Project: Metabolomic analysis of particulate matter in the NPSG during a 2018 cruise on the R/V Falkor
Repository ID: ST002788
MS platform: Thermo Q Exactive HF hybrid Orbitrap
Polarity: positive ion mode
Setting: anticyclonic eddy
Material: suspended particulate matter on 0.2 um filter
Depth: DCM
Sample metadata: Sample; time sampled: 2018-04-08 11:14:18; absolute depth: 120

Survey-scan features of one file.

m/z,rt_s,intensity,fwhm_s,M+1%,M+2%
396.849,1211,2.3e6,56,-,-
440.840,1211,7.4e5,60,-,-
710.822,1211,4.7e5,66,-,-
224.912,1211,4.2e5,39,-,-
546.800,1211,4.0e5,27,-,-
436.841,1211,3.6e5,54,-,-
418.857,1212,9.6e5,52,-,-
502.814,1212,9.4e5,60,-,-
564.839,1212,7.9e5,50,-,-
648.822,1212,6.9e5,61,-,-
524.821,1212,4.9e5,34,-,-
674.749,1212,4.3e5,64,-,-
330.876,1212,4.1e5,19,-,-
356.856,1213,2.8e6,60,-,-
542.857,1213,9.1e5,61,-,-
568.785,1213,8.5e5,57,-,-
586.821,1213,5.6e5,57,-,-
692.785,1214,4.0e5,53,-,-
608.777,1214,3.9e5,65,-,-
830.781,1214,3.8e5,9,-,-
608.802,1215,3.7e5,52,-,-
78.956,1216,1.6e6,19,-,-
120.972,1219,1.4e6,10,-,-
122.097,1219,1.1e6,73,-,-
714.767,1219,3.3e5,34,-,-
462.820,1220,1.4e6,56,-,-
682.826,1220,5.5e5,48,-,-
598.843,1221,3.1e5,42,-,-
735.808,1223,6.1e5,26,-,-
630.784,1225,3.8e5,50,-,-
130.958,1226,2.4e6,65,-,-
640.834,1227,4.5e5,23,-,-
626.840,1228,4.1e5,34,-,-
120.972,1230,1.3e6,11,-,-
609.834,1230,4.0e5,50,-,-
652.764,1231,3.7e5,55,-,-
466.857,1232,3.1e5,8,-,-
60.045,1233,3.5e5,124,-,-
625.793,1234,4.4e5,7,-,-
713.825,1235,3.1e5,8,-,-
359.922,1236,3.3e5,45,-,-
808.799,1237,7.1e5,15,-,-
704.807,1237,4.3e5,21,28,-
662.816,1237,4.2e5,34,-,-
129.333,1238,3.6e5,19,-,-
670.804,1239,5.1e5,63,-,-
78.956,1240,1.2e6,4,-,-
120.972,1240,1.2e6,33,-,-
382.905,1240,3.9e5,62,-,-
602.849,1240,3.5e5,14,-,-
620.825,1241,3.9e5,19,-,-
746.798,1241,3.7e5,40,-,-
819.790,1243,5.0e5,82,-,-
320.904,1244,6.2e5,108,-,-
625.793,1246,4.6e5,6,-,-
886.764,1247,3.5e5,29,-,-
78.956,1249,1.2e6,4,-,-
487.868,1250,7.6e5,84,-,-
693.817,1250,5.4e5,43,-,-
778.831,1251,3.1e6,89,-,-
82.538,1252,6.7e5,44,-,-
848.720,1252,3.6e5,33,-,-
689.774,1253,4.0e5,26,-,-
94.046,1254,2.6e6,15,-,-
358.893,1254,2.5e6,101,-,-
625.800,1254,7.5e5,22,-,-
739.313,1254,4.7e5,41,-,-
466.887,1254,4.2e5,72,-,-
298.923,1255,4.1e5,63,-,-
380.900,1255,1.2e7,106,5,-
526.883,1255,1.1e7,103,8,-
694.848,1255,4.9e6,90,11,5
274.936,1256,3.7e6,114,5,-
698.794,1256,3.1e6,70,-,-
804.759,1256,1.6e6,66,-,-
553.814,1256,5.9e5,72,-,-
823.796,1256,4.5e5,50,-,-
637.796,1256,3.1e5,48,39,-
676.811,1257,4.3e6,74,-,-
759.323,1257,7.9e5,54,-,-
655.833,1257,7.1e5,72,-,-
554.815,1257,3.6e5,16,-,-
572.807,1257,3.2e5,16,-,-
709.784,1258,5.6e5,28,-,-
465.886,1260,6.5e5,96,-,-
826.739,1261,1.2e6,58,13,-
854.795,1261,4.8e5,27,-,-
572.819,1261,3.1e5,11,-,-
105.043,1262,1.3e6,13,-,-
801.815,1262,8.6e5,60,-,-
487.843,1262,5.8e5,62,-,-
644.340,1262,5.6e5,42,-,-
593.832,1262,4.8e5,47,-,-
448.850,1262,4.8e5,45,-,-
128.576,1262,4.8e5,51,-,-
65.020,1262,4.6e5,12,-,-
129.333,1262,4.3e5,29,-,-
837.729,1263,3.8e5,36,-,-
94.046,1265,2.6e6,4,-,-
862.813,1265,1.2e6,86,-,-
603.819,1265,1.0e6,59,-,-
466.842,1265,7.6e5,70,-,-
425.868,1265,7.3e5,74,-,-
382.879,1265,6.6e5,76,-,-
812.305,1265,6.3e5,50,99,-
865.286,1265,3.6e5,29,-,-
464.883,1266,1.0e7,102,-,-
592.803,1266,3.2e6,74,-,-
727.821,1266,3.1e6,57,-,-
884.795,1266,2.9e6,73,15,-
720.776,1266,2.0e6,66,12,-
623.829,1266,1.5e6,51,-,-
276.914,1266,1.4e6,90,-,-
698.766,1266,1.2e6,63,-,-
528.856,1266,1.1e6,43,-,-
561.830,1266,9.5e5,52,-,-
633.851,1266,9.3e5,66,42,-
625.796,1266,8.0e5,15,-,-
675.341,1266,7.8e5,42,-,-
728.322,1266,7.3e5,41,-,-
759.823,1266,5.1e5,26,-,-
655.331,1266,4.4e5,14,-,-
885.295,1266,4.2e5,48,104,-
666.322,1266,3.9e5,6,-,-
659.778,1266,3.1e5,64,51,-
420.867,1267,3.2e6,87,-,-
844.775,1267,1.2e6,59,-,-
831.813,1267,1.1e6,54,-,-
873.804,1267,7.7e5,52,-,-
426.869,1267,4.4e5,73,-,-
296.918,1268,1.7e7,115,4,-
208.939,1268,7.5e6,113,-,-
314.903,1268,5.5e6,103,-,-
275.914,1268,2.3e6,107,-,-
157.084,1268,2.2e6,49,-,-
843.305,1268,6.1e5,57,70,-
106.972,1268,4.9e5,20,-,-
677.814,1268,4.6e5,59,-,-
793.766,1268,4.6e5,52,-,-
209.973,1268,4.2e5,47,-,-
318.900,1269,2.3e7,107,-,-
758.821,1269,3.2e6,59,-,-
665.820,1269,1.7e6,57,15,-
341.885,1269,1.7e6,102,-,-
864.784,1269,1.2e6,57,-,-
381.878,1269,1.1e6,88,-,-
634.820,1269,1.0e6,57,-,-
678.777,1269,4.6e5,32,-,-
171.099,1270,8.6e5,39,-,-
802.783,1270,7.1e5,47,-,-
398.885,1270,5.8e5,67,-,-
528.888,1270,5.6e5,86,-,-
711.757,1270,4.3e5,24,-,-
572.851,1270,3.4e5,66,-,-
62.982,1271,5.7e7,111,-,-
686.832,1271,4.5e5,28,-,-
773.756,1272,3.2e5,57,-,-
94.046,1273,2.6e6,8,-,-
94.546,1273,4.2e5,18,-,-
615.814,1273,3.4e5,48,-,-
130.134,1273,3.1e5,27,-,-
78.956,1277,1.4e6,31,-,-
447.850,1277,1.0e6,64,-,-
342.886,1277,9.2e5,103,-,-
605.793,1277,8.4e5,52,-,-
854.296,1277,7.9e5,15,-,-
770.314,1277,6.6e5,56,-,-
835.758,1277,5.0e5,18,-,-
488.841,1277,4.8e5,47,-,-
781.304,1277,4.8e5,53,-,-
697.322,1277,4.3e5,32,-,-
145.980,1277,3.1e5,29,-,-
212.936,1277,5.7e6,116,-,-
252.928,1277,5.4e6,108,-,-
610.866,1277,5.1e6,90,11,-
663.848,1277,2.0e6,48,-,-
442.901,1277,1.9e6,102,-,-
764.739,1277,1.7e6,59,-,-
833.785,1277,1.1e6,45,-,-
319.904,1277,1.0e6,95,-,-
571.850,1277,7.5e5,66,-,-
801.314,1277,7.2e5,61,-,-
169.949,1277,6.9e5,97,-,-
357.908,1277,6.8e5,26,-,-
625.796,1277,6.5e5,23,-,-
728.823,1277,5.1e5,14,-,-
762.765,1277,5.0e5,19,-,-
526.834,1277,4.6e5,58,-,-
550.869,1277,4.2e5,58,-,-
815.747,1277,4.0e5,42,-,-
571.348,1277,4.0e5,13,-,-
870.702,1277,4.0e5,48,-,-
866.758,1277,4.0e5,9,-,-
531.833,1277,3.6e5,26,-,-
865.786,1277,3.3e5,7,-,-
594.802,1278,6.9e5,55,-,-
408.869,1278,3.8e5,45,-,-
647.781,1278,3.1e5,44,-,-
813.775,1279,5.9e5,54,-,-
633.349,1279,5.8e5,27,-,-
393.864,1279,4.1e5,31,-,-
790.322,1279,4.0e5,23,-,-
342.898,1279,3.9e5,40,-,-
718.835,1279,3.5e5,62,-,-
800.812,1280,6.8e6,73,-,-
674.839,1280,3.6e6,57,17,-
643.839,1280,2.8e6,57,12,-
811.803,1280,2.8e6,54,-,-
853.794,1280,2.3e6,49,-,-
780.802,1280,2.0e6,59,-,-
251.944,1280,1.4e6,28,-,-
621.856,1280,1.4e6,57,-,-
707.812,1280,1.4e6,57,-,-
718.802,1280,1.1e6,19,-,-
687.802,1280,1.1e6,31,-,-
519.839,1280,8.2e5,60,-,-
771.784,1280,7.0e5,46,-,-
423.880,1280,5.5e5,26,-,-
855.766,1280,5.3e5,47,-,-
740.784,1280,5.3e5,46,-,-
779.833,1280,4.5e5,53,-,-
413.860,1280,4.2e5,16,-,-
455.865,1280,4.0e5,19,-,-
90.977,1280,3.7e5,46,-,-
700.766,1280,3.7e5,11,-,-
622.358,1280,3.7e5,16,-,-
236.072,1280,3.4e5,14,-,-
750.304,1280,3.3e5,12,62,-
128.954,1281,4.2e8,118,1,1
234.918,1281,1.1e8,115,2,1
274.910,1281,8.5e7,107,-,-
168.946,1281,5.3e7,117,-,-
340.882,1281,4.6e7,103,-,-
380.875,1281,2.8e7,96,-,-
446.846,1281,2.0e7,86,-,-
402.882,1281,1.5e7,102,6,-
424.864,1281,1.2e7,91,-,-
486.839,1281,1.0e7,86,-,-
486.865,1281,1.0e7,96,-,-
632.848,1281,9.9e6,74,-,-
548.865,1281,9.6e6,90,8,-
552.811,1281,9.4e6,73,-,-
716.830,1281,9.0e6,66,-,-
570.847,1281,8.4e6,74,-,-
654.830,1281,7.0e6,73,-,-
508.847,1281,5.8e6,86,7,-
592.829,1281,5.2e6,73,-,-
530.831,1281,4.5e6,67,-,-
738.812,1281,4.4e6,67,-,-
614.812,1281,4.0e6,66,-,-
636.794,1281,3.6e6,66,-,-
658.775,1281,3.5e6,67,-,-
685.830,1281,3.4e6,57,-,-
769.812,1281,2.8e6,63,17,-
354.895,1281,2.3e6,90,-,-
760.794,1281,2.1e6,66,-,-
696.821,1281,2.0e6,57,-,-
612.838,1281,1.9e6,54,-,-
705.839,1281,1.9e6,52,-,-
581.838,1281,1.8e6,44,-,-
747.830,1281,1.7e6,58,21,-
559.856,1281,1.4e6,43,-,-
539.847,1281,1.4e6,28,-,-
317.916,1281,1.2e6,26,-,-
742.757,1281,1.2e6,64,-,-
656.802,1281,1.0e6,49,14,-
497.856,1281,9.2e5,41,-,-
645.811,1281,9.0e5,44,-,-
550.838,1281,8.6e5,43,-,-
435.856,1281,8.2e5,8,-,-
583.811,1281,7.9e5,27,-,-
579.866,1281,7.4e5,41,-,-
667.794,1281,7.1e5,52,-,-
717.332,1281,6.8e5,46,-,-
517.865,1281,5.7e5,28,-,-
766.808,1281,5.7e5,14,-,-
127.970,1281,5.4e5,31,-,-
236.933,1281,5.4e5,31,-,-
488.869,1281,4.4e5,65,-,-
824.765,1281,4.0e5,29,-,-
706.341,1281,3.9e5,15,-,-
788.789,1281,3.7e5,16,-,-
613.339,1281,3.5e5,34,-,-
129.333,1281,3.5e5,18,-,-
792.294,1281,3.2e5,18,-,-
708.313,1281,3.2e5,50,-,-
105.988,1282,6.6e5,33,-,-
748.332,1282,4.8e5,12,76,-
640.834,1282,4.8e5,14,-,-
463.873,1282,3.3e5,20,-,-
664.850,1282,3.2e5,28,-,-
170.950,1283,5.5e5,88,-,-
823.295,1284,5.8e5,19,-,-
466.857,1284,5.8e5,30,-,-
601.847,1285,2.4e6,63,-,-
541.819,1285,1.5e6,52,-,-
791.794,1285,1.1e6,48,-,-
499.828,1285,7.8e5,53,-,-
686.331,1285,6.0e5,33,-,-
211.952,1285,5.8e5,27,-,-
477.844,1285,5.1e5,60,-,-
739.815,1285,5.0e5,26,-,-
751.775,1285,5.0e5,18,-,-
404.887,1285,4.7e5,72,-,-
861.780,1285,4.4e5,10,-,-
602.349,1285,4.2e5,33,-,-
196.941,1285,3.1e5,21,-,-
822.794,1285,3.3e6,65,-,-
842.803,1285,2.6e6,57,-,-
789.822,1285,1.3e6,49,-,-
875.776,1285,7.9e5,46,-,-
724.817,1285,5.8e5,19,-,-
591.358,1285,3.9e5,6,-,-
94.547,1285,3.0e5,7,-,-
782.775,1286,1.8e6,67,-,-
717.833,1286,9.9e5,67,-,-
169.980,1286,9.4e5,91,-,-
586.821,1286,4.9e5,8,-,-
401.898,1286,3.8e5,21,-,-
358.919,1287,4.2e6,106,-,-
94.046,1287,2.8e6,17,-,-
590.856,1287,2.0e6,60,-,-
749.803,1287,1.3e6,57,-,-
729.793,1287,7.6e5,47,-,-
302.905,1287,6.8e5,64,-,-
732.804,1287,5.0e5,9,-,-
104.009,1287,4.8e5,19,-,-
664.349,1287,4.0e5,42,-,-
781.804,1287,3.3e5,25,-,-
64.016,1288,2.2e7,38,3,-
78.956,1288,1.8e6,7,-,-
105.043,1288,1.6e6,9,-,-
651.825,1288,5.3e5,8,-,-
62.061,1288,4.1e5,14,-,-
777.799,1290,5.6e5,13,-,-
94.546,1290,3.9e5,10,-,-
87.092,1292,9.6e6,3,-,-
85.077,1292,9.0e6,3,-,-
111.092,1292,4.9e6,5,-,-
83.061,1292,1.5e6,4,-,-
73.077,1292,1.2e6,3,-,-
74.061,1292,9.9e5,3,-,-
70.066,1292,6.8e5,5,-,-
80.050,1292,3.4e5,5,-,-
124.087,1293,8.3e6,5,7,-
179.093,1293,6.7e6,3,9,-
214.090,1293,2.7e6,6,-,-
197.103,1293,1.1e6,3,8,-
149.082,1293,1.0e6,3,-,-
196.119,1293,8.8e5,3,-,-
125.082,1293,7.0e5,3,-,-
167.093,1293,6.1e5,3,-,-
67.030,1293,4.5e5,3,-,-
178.109,1293,3.3e5,3,-,-
